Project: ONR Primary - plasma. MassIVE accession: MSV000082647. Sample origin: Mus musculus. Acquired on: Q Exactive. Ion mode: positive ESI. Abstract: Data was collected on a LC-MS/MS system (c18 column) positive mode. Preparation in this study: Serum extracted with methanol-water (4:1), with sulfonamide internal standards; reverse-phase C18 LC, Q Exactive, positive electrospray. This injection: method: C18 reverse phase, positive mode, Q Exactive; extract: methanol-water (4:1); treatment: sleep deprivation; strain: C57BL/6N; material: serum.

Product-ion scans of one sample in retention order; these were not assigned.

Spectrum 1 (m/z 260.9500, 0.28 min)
Mz:80.9480 ab:19 / Mz:82.9450 ab:37 / Mz:87.9770 ab:3 / Mz:104.1069 ab:4 / Mz:132.9872 ab:2 / Mz:135.0028 ab:100 / Mz:140.9033 ab:2 / Mz:142.9005 ab:3 / Mz:144.1018 ab:3 / Mz:167.9794 ab:3 / Mz:198.9740 ab:5 / Mz:199.9908 ab:3 / Mz:200.9745 ab:3 / Mz:203.0150 ab:8

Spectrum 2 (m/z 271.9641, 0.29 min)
Mz:62.9821 ab:3 / Mz:80.9480 ab:21 / Mz:82.9450 ab:9 / Mz:96.9218 ab:15 / Mz:98.9190 ab:6 / Mz:135.0027 ab:7 / Mz:140.0680 ab:12 / Mz:212.9746 ab:5 / Mz:212.9991 ab:3 / Mz:214.0062 ab:100 / Mz:215.0094 ab:3 / Mz:234.9815 ab:4 / Mz:271.9643 ab:9

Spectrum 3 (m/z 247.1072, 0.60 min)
Mz:118.0865 ab:2 / Mz:160.0754 ab:13 / Mz:199.0872 ab:10 / Mz:215.0891 ab:100 / Mz:216.0930 ab:5 / Mz:229.0975 ab:15

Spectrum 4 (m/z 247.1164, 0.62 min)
Mz:160.0757 ab:14 / Mz:199.0862 ab:12 / Mz:215.0891 ab:100 / Mz:216.0921 ab:5 / Mz:224.9268 ab:3 / Mz:229.0965 ab:9 / Mz:247.1129 ab:81

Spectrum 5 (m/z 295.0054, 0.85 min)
Mz:56.9653 ab:4 / Mz:84.9598 ab:5 / Mz:130.0652 ab:14 / Mz:132.0806 ab:4 / Mz:148.9911 ab:18 / Mz:167.0018 ab:41 / Mz:185.0122 ab:38 / Mz:230.9631 ab:37 / Mz:233.9769 ab:5 / Mz:248.9737 ab:100 / Mz:253.9803 ab:12 / Mz:266.9835 ab:45 / Mz:271.9892 ab:21 / Mz:289.9992 ab:5

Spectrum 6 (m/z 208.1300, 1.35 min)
Mz:84.9597 ab:100 / Mz:102.9703 ab:11 / Mz:125.9862 ab:25 / Mz:143.9967 ab:24 / Mz:149.0597 ab:6 / Mz:167.0126 ab:9 / Mz:174.9848 ab:3 / Mz:184.9694 ab:15 / Mz:208.1327 ab:9

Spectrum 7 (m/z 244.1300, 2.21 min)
Mz:76.9144 ab:5 / Mz:102.0913 ab:29 / Mz:156.8672 ab:6 / Mz:179.9806 ab:5 / Mz:223.7931 ab:6 / Mz:244.1334 ab:100

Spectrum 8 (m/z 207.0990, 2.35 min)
Mz:84.9598 ab:100 / Mz:102.9702 ab:10 / Mz:120.9807 ab:2 / Mz:125.9861 ab:29 / Mz:143.9968 ab:26 / Mz:167.0124 ab:7 / Mz:184.9693 ab:4 / Mz:190.0319 ab:4 / Mz:207.0990 ab:13

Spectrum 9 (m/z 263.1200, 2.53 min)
Mz:117.1260 ab:77 / Mz:125.1198 ab:81 / Mz:240.9076 ab:100

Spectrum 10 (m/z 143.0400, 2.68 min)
Mz:56.9653 ab:7 / Mz:60.9581 ab:10 / Mz:70.0128 ab:15 / Mz:78.9972 ab:6 / Mz:79.0180 ab:45 / Mz:84.9597 ab:79 / Mz:88.0231 ab:11 / Mz:97.0075 ab:19 / Mz:102.0130 ab:10 / Mz:102.9702 ab:9 / Mz:120.0235 ab:100 / Mz:125.9862 ab:5 / Mz:134.0389 ab:4 / Mz:143.0398 ab:15

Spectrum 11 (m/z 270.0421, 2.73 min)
Mz:56.9653 ab:4 / Mz:84.9598 ab:29 / Mz:92.8893 ab:4 / Mz:109.1009 ab:14 / Mz:173.0113 ab:4 / Mz:201.0806 ab:8 / Mz:225.0878 ab:5 / Mz:229.0157 ab:21 / Mz:229.0749 ab:85 / Mz:244.1892 ab:4 / Mz:247.0264 ab:100 / Mz:247.0832 ab:55 / Mz:270.0419 ab:26

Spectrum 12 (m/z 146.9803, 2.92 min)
Mz:64.9276 ab:21 / Mz:97.0075 ab:5 / Mz:105.9537 ab:11 / Mz:118.0651 ab:3 / Mz:120.0238 ab:3 / Mz:121.9665 ab:2 / Mz:122.0193 ab:6 / Mz:122.9697 ab:3 / Mz:123.0228 ab:3 / Mz:123.9644 ab:100 / Mz:124.0149 ab:16 / Mz:128.9506 ab:5 / Mz:137.9800 ab:4 / Mz:146.9803 ab:20

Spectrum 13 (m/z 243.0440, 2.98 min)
Mz:56.9653 ab:5 / Mz:69.0704 ab:3 / Mz:105.0336 ab:17 / Mz:116.9639 ab:5 / Mz:160.9900 ab:5 / Mz:179.0008 ab:54 / Mz:184.1328 ab:13 / Mz:187.0072 ab:3 / Mz:197.0121 ab:100 / Mz:202.0159 ab:11 / Mz:215.0232 ab:24 / Mz:220.0282 ab:19 / Mz:220.9928 ab:11 / Mz:226.1445 ab:4

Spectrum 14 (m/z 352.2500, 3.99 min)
Mz:89.0602 ab:6 / Mz:101.0094 ab:5 / Mz:288.9297 ab:8 / Mz:320.1841 ab:7 / Mz:352.2527 ab:100

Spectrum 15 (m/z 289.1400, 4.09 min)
Mz:56.9651 ab:7 / Mz:84.9596 ab:11 / Mz:90.9766 ab:10 / Mz:151.0273 ab:7 / Mz:178.2193 ab:9 / Mz:224.8971 ab:10 / Mz:242.9065 ab:35 / Mz:267.0596 ab:29 / Mz:271.1690 ab:8 / Mz:289.1418 ab:100

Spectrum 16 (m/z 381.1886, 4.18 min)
Mz:69.0230 ab:4 / Mz:330.2070 ab:10 / Mz:348.2170 ab:6 / Mz:362.2328 ab:49 / Mz:363.2354 ab:27 / Mz:381.1883 ab:100

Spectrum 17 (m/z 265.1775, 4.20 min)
Mz:81.0700 ab:2 / Mz:91.0541 ab:1 / Mz:93.0697 ab:1 / Mz:95.0857 ab:2 / Mz:99.0442 ab:1 / Mz:109.1009 ab:1 / Mz:164.9135 ab:1 / Mz:247.1674 ab:3 / Mz:258.3216 ab:1 / Mz:265.1772 ab:100

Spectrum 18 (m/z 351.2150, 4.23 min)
Mz:55.9346 ab:2 / Mz:59.9428 ab:2 / Mz:98.9477 ab:2 / Mz:101.0595 ab:20 / Mz:318.2054 ab:19 / Mz:333.2030 ab:2 / Mz:351.2125 ab:100

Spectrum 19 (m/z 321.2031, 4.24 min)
Mz:239.0947 ab:12 / Mz:257.1057 ab:100 / Mz:258.1093 ab:6 / Mz:275.1158 ab:25 / Mz:280.1215 ab:25 / Mz:304.2270 ab:7 / Mz:321.2040 ab:36

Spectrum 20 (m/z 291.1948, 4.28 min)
Mz:81.0697 ab:18 / Mz:93.0702 ab:15 / Mz:97.0647 ab:19 / Mz:120.0807 ab:14 / Mz:157.1008 ab:16 / Mz:175.1118 ab:21 / Mz:191.1057 ab:15 / Mz:212.1061 ab:14 / Mz:226.9233 ab:16 / Mz:227.0958 ab:20 / Mz:269.0561 ab:29 / Mz:273.1837 ab:25 / Mz:274.2180 ab:17 / Mz:291.1947 ab:100

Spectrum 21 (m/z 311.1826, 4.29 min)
Mz:81.0700 ab:4 / Mz:84.9597 ab:5 / Mz:93.0697 ab:3 / Mz:95.0854 ab:2 / Mz:107.0852 ab:3 / Mz:108.0448 ab:2 / Mz:133.1010 ab:3 / Mz:156.0777 ab:3 / Mz:237.7993 ab:2 / Mz:275.2006 ab:4 / Mz:288.9260 ab:3 / Mz:293.1731 ab:5 / Mz:293.2104 ab:3 / Mz:311.1823 ab:100

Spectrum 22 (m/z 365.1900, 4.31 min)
Mz:54.0371 ab:4 / Mz:80.9482 ab:5 / Mz:138.0221 ab:10 / Mz:224.9388 ab:11 / Mz:277.1419 ab:7 / Mz:280.3303 ab:6 / Mz:282.1372 ab:35 / Mz:291.1559 ab:7 / Mz:300.1471 ab:100 / Mz:301.1507 ab:35 / Mz:318.1573 ab:9 / Mz:323.1643 ab:31 / Mz:333.0579 ab:8 / Mz:365.1939 ab:56

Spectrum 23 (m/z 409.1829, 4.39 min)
Mz:160.0273 ab:5 / Mz:269.1803 ab:3 / Mz:302.9713 ab:3 / Mz:324.0926 ab:4 / Mz:369.1943 ab:4 / Mz:390.2660 ab:12 / Mz:391.2607 ab:3 / Mz:409.1825 ab:100

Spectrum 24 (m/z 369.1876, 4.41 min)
Mz:157.9321 ab:5 / Mz:186.0932 ab:5 / Mz:201.0067 ab:31 / Mz:219.0177 ab:10 / Mz:255.8878 ab:5 / Mz:276.8464 ab:5 / Mz:369.1881 ab:100

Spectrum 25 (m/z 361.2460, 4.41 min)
Mz:70.0071 ab:4 / Mz:108.9282 ab:5 / Mz:140.0680 ab:7 / Mz:201.0068 ab:20 / Mz:257.0699 ab:28 / Mz:275.0807 ab:21 / Mz:280.0850 ab:9 / Mz:361.2450 ab:100

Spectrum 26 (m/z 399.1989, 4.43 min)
Mz:59.0495 ab:11 / Mz:85.9983 ab:5 / Mz:127.0227 ab:5 / Mz:185.1315 ab:5 / Mz:188.0888 ab:5 / Mz:193.2296 ab:5 / Mz:215.8232 ab:5 / Mz:233.9825 ab:6 / Mz:399.1937 ab:100

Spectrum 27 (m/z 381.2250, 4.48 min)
Mz:160.0757 ab:10 / Mz:274.1306 ab:3 / Mz:370.8874 ab:3 / Mz:381.2256 ab:100

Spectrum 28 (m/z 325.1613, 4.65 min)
Mz:60.0591 ab:4 / Mz:79.0545 ab:5 / Mz:84.9596 ab:9 / Mz:103.8725 ab:5 / Mz:121.1015 ab:7 / Mz:170.0916 ab:6 / Mz:212.9605 ab:6 / Mz:260.9315 ab:9 / Mz:306.2296 ab:5 / Mz:325.1616 ab:100

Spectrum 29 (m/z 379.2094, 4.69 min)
Mz:286.2164 ab:9 / Mz:314.2113 ab:14 / Mz:315.2155 ab:6 / Mz:318.2427 ab:11 / Mz:319.2458 ab:2 / Mz:346.2376 ab:100 / Mz:347.2410 ab:46 / Mz:379.2103 ab:24

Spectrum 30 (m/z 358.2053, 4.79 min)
Mz:56.9653 ab:3 / Mz:142.1590 ab:2 / Mz:144.0809 ab:2 / Mz:317.1783 ab:73 / Mz:318.1812 ab:6 / Mz:335.1891 ab:100 / Mz:336.1929 ab:9 / Mz:353.1997 ab:12 / Mz:358.2055 ab:39

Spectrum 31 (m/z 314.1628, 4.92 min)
Mz:56.9653 ab:3 / Mz:81.0699 ab:4 / Mz:83.0858 ab:5 / Mz:84.9597 ab:100 / Mz:95.0853 ab:6 / Mz:97.1012 ab:5 / Mz:102.9703 ab:17 / Mz:125.9859 ab:6 / Mz:141.1271 ab:3 / Mz:164.0707 ab:18 / Mz:273.0893 ab:3 / Mz:273.1365 ab:56 / Mz:291.1470 ab:40 / Mz:314.1647 ab:15

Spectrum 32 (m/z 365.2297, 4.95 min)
Mz:51.0323 ab:4 / Mz:62.0788 ab:5 / Mz:67.0541 ab:6 / Mz:90.8905 ab:5 / Mz:95.0849 ab:7 / Mz:188.9178 ab:9 / Mz:206.9292 ab:10 / Mz:223.0930 ab:6 / Mz:224.9422 ab:7 / Mz:301.1328 ab:8 / Mz:365.2303 ab:100

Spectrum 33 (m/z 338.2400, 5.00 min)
Mz:75.9778 ab:23 / Mz:77.9077 ab:25 / Mz:84.9599 ab:31 / Mz:111.1183 ab:25 / Mz:134.8710 ab:26 / Mz:149.0232 ab:100 / Mz:177.0552 ab:35 / Mz:225.1418 ab:31 / Mz:300.0881 ab:29

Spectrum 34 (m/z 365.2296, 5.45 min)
Mz:206.9283 ab:1 / Mz:283.1562 ab:1 / Mz:301.1345 ab:1 / Mz:304.2635 ab:1 / Mz:332.2587 ab:8 / Mz:333.2617 ab:4 / Mz:365.2299 ab:100

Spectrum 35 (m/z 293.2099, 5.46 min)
Mz:57.0702 ab:9 / Mz:67.0546 ab:14 / Mz:81.0699 ab:21 / Mz:84.9598 ab:17 / Mz:93.0697 ab:10 / Mz:95.0490 ab:16 / Mz:95.0856 ab:20 / Mz:105.0695 ab:9 / Mz:109.1008 ab:13 / Mz:137.0960 ab:15 / Mz:147.1164 ab:10 / Mz:251.1994 ab:11 / Mz:275.2005 ab:30 / Mz:293.2078 ab:100

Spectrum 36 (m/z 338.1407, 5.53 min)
Mz:75.9241 ab:6 / Mz:84.9595 ab:11 / Mz:97.1012 ab:6 / Mz:169.1494 ab:6 / Mz:178.8368 ab:7 / Mz:295.0987 ab:11 / Mz:297.1129 ab:83 / Mz:305.2210 ab:23 / Mz:315.1247 ab:100 / Mz:320.2213 ab:11 / Mz:338.1405 ab:48

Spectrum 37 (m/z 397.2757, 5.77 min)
Mz:54.8972 ab:4 / Mz:87.8727 ab:4 / Mz:105.9513 ab:5 / Mz:119.0859 ab:5 / Mz:264.1790 ab:4 / Mz:293.3639 ab:4 / Mz:317.8648 ab:4 / Mz:351.1841 ab:5 / Mz:379.3130 ab:74 / Mz:397.2729 ab:100

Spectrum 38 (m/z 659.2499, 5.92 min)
Mz:86.0964 ab:2 / Mz:136.9308 ab:3 / Mz:146.9817 ab:7 / Mz:154.9418 ab:7 / Mz:172.9520 ab:3 / Mz:210.9682 ab:9 / Mz:228.9786 ab:7 / Mz:343.1954 ab:20 / Mz:479.1867 ab:100 / Mz:480.1874 ab:8 / Mz:483.2489 ab:3 / Mz:497.1955 ab:19 / Mz:520.2129 ab:5

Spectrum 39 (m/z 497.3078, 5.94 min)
Mz:104.1069 ab:30 / Mz:136.9309 ab:19 / Mz:154.9415 ab:27 / Mz:172.9522 ab:19 / Mz:184.0731 ab:12 / Mz:210.9682 ab:29 / Mz:228.9779 ab:22 / Mz:343.1945 ab:97 / Mz:344.1975 ab:16 / Mz:361.2053 ab:5 / Mz:384.2182 ab:5 / Mz:479.1864 ab:100 / Mz:480.1906 ab:18 / Mz:497.3070 ab:45

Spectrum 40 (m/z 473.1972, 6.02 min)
Mz:136.9310 ab:16 / Mz:154.9417 ab:30 / Mz:172.9526 ab:21 / Mz:190.9629 ab:5 / Mz:210.9677 ab:30 / Mz:228.9783 ab:22 / Mz:233.9831 ab:6 / Mz:319.1945 ab:30 / Mz:337.2057 ab:21 / Mz:360.2174 ab:3 / Mz:399.1591 ab:5 / Mz:455.1861 ab:44 / Mz:456.1894 ab:5 / Mz:473.1974 ab:100

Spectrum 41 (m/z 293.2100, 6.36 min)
Mz:67.0546 ab:47 / Mz:81.0700 ab:90 / Mz:93.0697 ab:27 / Mz:95.0492 ab:26 / Mz:95.0855 ab:75 / Mz:107.0854 ab:25 / Mz:109.1009 ab:31 / Mz:121.1013 ab:21 / Mz:123.1168 ab:19 / Mz:163.1118 ab:20 / Mz:173.1326 ab:19 / Mz:257.1903 ab:18 / Mz:275.2003 ab:46 / Mz:293.2086 ab:100

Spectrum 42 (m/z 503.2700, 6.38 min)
Mz:62.0604 ab:4 / Mz:120.9659 ab:7 / Mz:195.0028 ab:8 / Mz:339.2889 ab:7 / Mz:340.2926 ab:3 / Mz:441.2368 ab:7 / Mz:442.2419 ab:4 / Mz:459.2488 ab:22 / Mz:460.2508 ab:15 / Mz:467.2975 ab:100 / Mz:468.3005 ab:13 / Mz:503.2775 ab:13

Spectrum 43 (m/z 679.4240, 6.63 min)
Mz:56.9652 ab:3 / Mz:341.1786 ab:100 / Mz:342.1821 ab:9 / Mz:359.1892 ab:65 / Mz:360.1927 ab:7 / Mz:377.2003 ab:6 / Mz:382.2051 ab:25 / Mz:383.2083 ab:3 / Mz:400.2163 ab:8

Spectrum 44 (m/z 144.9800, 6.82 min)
Mz:62.9294 ab:21 / Mz:103.9555 ab:14 / Mz:121.9660 ab:100 / Mz:122.0191 ab:3 / Mz:135.9817 ab:2 / Mz:144.9820 ab:19

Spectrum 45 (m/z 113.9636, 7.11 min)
Mz:62.0242 ab:10 / Mz:71.0294 ab:95 / Mz:72.9374 ab:24 / Mz:78.0372 ab:8 / Mz:80.0346 ab:10 / Mz:81.9960 ab:37 / Mz:82.9943 ab:7 / Mz:90.9477 ab:9 / Mz:91.0012 ab:100 / Mz:91.9996 ab:19 / Mz:94.0451 ab:17 / Mz:98.0089 ab:6 / Mz:100.0064 ab:4 / Mz:113.9637 ab:8

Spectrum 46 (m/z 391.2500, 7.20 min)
Mz:95.0855 ab:4 / Mz:114.8605 ab:3 / Mz:130.1749 ab:2 / Mz:135.9292 ab:3 / Mz:149.0235 ab:14 / Mz:175.1475 ab:3 / Mz:243.7745 ab:2 / Mz:309.1751 ab:5 / Mz:327.1831 ab:5 / Mz:331.2637 ab:3 / Mz:345.2815 ab:3 / Mz:350.2341 ab:4 / Mz:351.1838 ab:3 / Mz:391.2446 ab:100

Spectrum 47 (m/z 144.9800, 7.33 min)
Mz:62.9295 ab:21 / Mz:103.9555 ab:17 / Mz:121.9661 ab:100 / Mz:135.9818 ab:2 / Mz:144.9821 ab:17

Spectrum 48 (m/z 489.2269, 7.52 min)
Mz:105.0699 ab:100 / Mz:119.0491 ab:13 / Mz:211.0937 ab:6 / Mz:317.1794 ab:3 / Mz:451.3012 ab:4

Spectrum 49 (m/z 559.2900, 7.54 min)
Mz:59.0495 ab:7 / Mz:122.8573 ab:5 / Mz:439.3342 ab:7 / Mz:541.3834 ab:5 / Mz:549.9862 ab:6 / Mz:559.2886 ab:100

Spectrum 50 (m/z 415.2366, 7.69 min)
Mz:119.0857 ab:4 / Mz:295.1934 ab:6 / Mz:313.2048 ab:22 / Mz:331.2149 ab:6 / Mz:336.2210 ab:6 / Mz:369.2323 ab:2 / Mz:376.3187 ab:100 / Mz:377.3221 ab:50 / Mz:378.3250 ab:14 / Mz:379.3295 ab:3

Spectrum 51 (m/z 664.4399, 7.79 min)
Mz:55.9349 ab:5 / Mz:70.9581 ab:3 / Mz:72.9374 ab:10 / Mz:90.9477 ab:6 / Mz:113.9640 ab:3 / Mz:128.9632 ab:3 / Mz:178.9791 ab:5 / Mz:192.9945 ab:3 / Mz:227.0538 ab:5 / Mz:354.2098 ab:6 / Mz:381.1511 ab:5 / Mz:382.1651 ab:4 / Mz:383.1673 ab:100 / Mz:384.1688 ab:11

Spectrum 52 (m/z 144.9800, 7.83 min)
Mz:62.9294 ab:23 / Mz:103.9555 ab:21 / Mz:121.9660 ab:100 / Mz:131.9615 ab:2 / Mz:144.9820 ab:14

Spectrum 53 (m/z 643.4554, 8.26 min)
Mz:59.0495 ab:12 / Mz:97.1007 ab:5 / Mz:121.1010 ab:8 / Mz:133.1016 ab:5 / Mz:643.4564 ab:100

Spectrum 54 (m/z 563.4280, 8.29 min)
Mz:59.0495 ab:3 / Mz:71.9360 ab:2 / Mz:88.9033 ab:3 / Mz:181.8223 ab:3 / Mz:221.1488 ab:3 / Mz:242.2013 ab:3 / Mz:339.2498 ab:33 / Mz:563.4286 ab:100

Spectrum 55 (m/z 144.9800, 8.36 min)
Mz:62.9294 ab:21 / Mz:103.9555 ab:22 / Mz:121.9661 ab:100 / Mz:131.9616 ab:3 / Mz:144.9821 ab:14

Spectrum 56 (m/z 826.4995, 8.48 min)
Mz:59.0496 ab:6 / Mz:62.9821 ab:5 / Mz:88.9974 ab:32 / Mz:162.9071 ab:9 / Mz:329.2424 ab:100 / Mz:330.2454 ab:8 / Mz:429.1668 ab:4 / Mz:430.1710 ab:3 / Mz:432.1910 ab:22 / Mz:446.1714 ab:11 / Mz:450.2028 ab:5 / Mz:456.1911 ab:3 / Mz:461.1970 ab:3 / Mz:826.4977 ab:18

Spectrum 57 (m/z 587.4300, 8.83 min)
Mz:95.0855 ab:4 / Mz:109.1013 ab:4 / Mz:167.0679 ab:21 / Mz:307.1873 ab:100 / Mz:308.1903 ab:8 / Mz:319.2236 ab:2 / Mz:587.4287 ab:43

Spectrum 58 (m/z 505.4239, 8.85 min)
Mz:57.0703 ab:19 / Mz:67.0546 ab:39 / Mz:71.0860 ab:12 / Mz:81.0700 ab:50 / Mz:83.0857 ab:14 / Mz:95.0852 ab:61 / Mz:97.1009 ab:18 / Mz:109.1011 ab:32 / Mz:119.0857 ab:15 / Mz:121.1011 ab:14 / Mz:135.1172 ab:12 / Mz:145.1011 ab:16 / Mz:469.4018 ab:35 / Mz:505.4220 ab:100

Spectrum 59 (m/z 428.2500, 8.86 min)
Mz:62.9294 ab:4 / Mz:81.0701 ab:3 / Mz:95.0853 ab:3 / Mz:103.9552 ab:18 / Mz:121.9660 ab:100 / Mz:135.9814 ab:3 / Mz:144.9821 ab:88 / Mz:162.9684 ab:17 / Mz:194.9579 ab:3 / Mz:205.0278 ab:8 / Mz:219.0451 ab:10 / Mz:233.0602 ab:4 / Mz:247.0739 ab:5 / Mz:287.1786 ab:12

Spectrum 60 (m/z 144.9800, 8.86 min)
Mz:62.9294 ab:24 / Mz:103.9555 ab:24 / Mz:121.9660 ab:100 / Mz:131.9616 ab:3 / Mz:144.9820 ab:15

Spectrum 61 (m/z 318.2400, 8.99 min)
Mz:135.9263 ab:11 / Mz:152.8089 ab:6 / Mz:158.0047 ab:6 / Mz:163.0190 ab:6 / Mz:175.9805 ab:6 / Mz:189.1889 ab:7 / Mz:190.9111 ab:7 / Mz:194.7951 ab:6 / Mz:244.8604 ab:7 / Mz:253.8622 ab:13 / Mz:273.8782 ab:7 / Mz:295.0893 ab:14 / Mz:302.0297 ab:6 / Mz:318.2406 ab:100

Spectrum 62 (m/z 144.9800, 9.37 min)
Mz:62.9294 ab:22 / Mz:103.9555 ab:20 / Mz:121.9660 ab:100 / Mz:131.9616 ab:2 / Mz:144.9820 ab:16

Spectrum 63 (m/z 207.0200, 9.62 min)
Mz:115.9640 ab:100 / Mz:116.9724 ab:4 / Mz:129.9796 ab:3 / Mz:133.9745 ab:21 / Mz:156.9906 ab:20 / Mz:165.1135 ab:2 / Mz:165.9907 ab:6 / Mz:184.0014 ab:8 / Mz:207.0176 ab:5

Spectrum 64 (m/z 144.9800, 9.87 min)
Mz:62.9294 ab:22 / Mz:103.9554 ab:14 / Mz:121.9660 ab:100 / Mz:135.9817 ab:2 / Mz:144.9820 ab:23

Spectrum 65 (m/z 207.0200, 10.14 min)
Mz:115.9640 ab:100 / Mz:116.9725 ab:4 / Mz:129.9795 ab:3 / Mz:133.9745 ab:21 / Mz:156.9906 ab:22 / Mz:165.9906 ab:6 / Mz:184.0014 ab:10 / Mz:207.0175 ab:5

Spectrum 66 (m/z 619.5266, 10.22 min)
Mz:50.9335 ab:4 / Mz:59.0495 ab:24 / Mz:111.8946 ab:5 / Mz:116.0483 ab:5 / Mz:117.0905 ab:5 / Mz:121.1394 ab:5 / Mz:156.9903 ab:5 / Mz:185.0114 ab:9 / Mz:189.0058 ab:9 / Mz:199.0271 ab:6 / Mz:321.9323 ab:5 / Mz:619.5286 ab:100

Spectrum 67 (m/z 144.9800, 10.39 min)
Mz:62.9294 ab:23 / Mz:103.9555 ab:14 / Mz:121.9661 ab:100 / Mz:135.9817 ab:3 / Mz:144.9821 ab:25

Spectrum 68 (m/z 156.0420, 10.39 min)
Mz:72.9371 ab:3 / Mz:74.0966 ab:18 / Mz:74.9379 ab:17 / Mz:91.0003 ab:12 / Mz:91.9639 ab:7 / Mz:92.9484 ab:4 / Mz:113.9634 ab:4 / Mz:114.0166 ab:15 / Mz:115.9640 ab:63 / Mz:116.9717 ab:2 / Mz:130.0629 ab:13 / Mz:132.9904 ab:7 / Mz:133.9744 ab:17 / Mz:156.0420 ab:100

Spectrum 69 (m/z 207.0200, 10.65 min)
Mz:115.9640 ab:100 / Mz:116.9724 ab:4 / Mz:129.9797 ab:3 / Mz:133.9745 ab:21 / Mz:156.9906 ab:19 / Mz:165.9908 ab:6 / Mz:184.0014 ab:8 / Mz:207.0172 ab:5

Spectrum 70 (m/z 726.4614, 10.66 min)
Mz:59.0496 ab:15 / Mz:104.0525 ab:3 / Mz:180.9146 ab:3 / Mz:685.4369 ab:100 / Mz:686.4382 ab:19

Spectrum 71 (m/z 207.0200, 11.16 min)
Mz:115.9640 ab:100 / Mz:116.9723 ab:5 / Mz:129.9795 ab:3 / Mz:133.9745 ab:21 / Mz:156.9906 ab:21 / Mz:165.9908 ab:7 / Mz:184.0015 ab:9 / Mz:207.0174 ab:5

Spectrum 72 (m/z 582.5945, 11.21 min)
Mz:51.8938 ab:5 / Mz:76.0716 ab:7 / Mz:115.9647 ab:9 / Mz:262.9959 ab:7 / Mz:281.2946 ab:28 / Mz:282.2776 ab:100 / Mz:299.3044 ab:13 / Mz:491.8591 ab:7 / Mz:537.5352 ab:11

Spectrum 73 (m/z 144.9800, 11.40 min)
Mz:62.9295 ab:22 / Mz:103.9555 ab:16 / Mz:121.9661 ab:100 / Mz:135.9817 ab:2 / Mz:144.9821 ab:19

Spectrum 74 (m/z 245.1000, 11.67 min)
Mz:116.9517 ab:54 / Mz:118.9675 ab:6 / Mz:125.0826 ab:3 / Mz:130.9553 ab:3 / Mz:134.9624 ab:15 / Mz:162.0664 ab:6 / Mz:162.9447 ab:6 / Mz:163.0984 ab:10 / Mz:180.9549 ab:66 / Mz:198.9653 ab:5 / Mz:203.0935 ab:3 / Mz:203.1728 ab:3 / Mz:203.9717 ab:34 / Mz:245.0999 ab:100

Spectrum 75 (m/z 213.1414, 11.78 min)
Mz:109.0760 ab:6 / Mz:129.0477 ab:8 / Mz:145.0426 ab:10 / Mz:148.9771 ab:6 / Mz:162.9926 ab:21 / Mz:173.0127 ab:3 / Mz:179.0998 ab:2 / Mz:186.0086 ab:5 / Mz:190.9871 ab:6 / Mz:191.0237 ab:100 / Mz:195.1310 ab:6 / Mz:197.1103 ab:3 / Mz:205.0395 ab:3 / Mz:213.1414 ab:27

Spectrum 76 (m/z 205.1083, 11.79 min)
Mz:64.9276 ab:6 / Mz:105.9536 ab:13 / Mz:113.9636 ab:46 / Mz:121.9661 ab:26 / Mz:123.9643 ab:100 / Mz:131.9741 ab:13 / Mz:141.9748 ab:15 / Mz:144.9820 ab:9 / Mz:146.9802 ab:39 / Mz:154.9901 ab:12 / Mz:164.9908 ab:32 / Mz:181.0031 ab:10 / Mz:182.0068 ab:9 / Mz:183.0013 ab:66
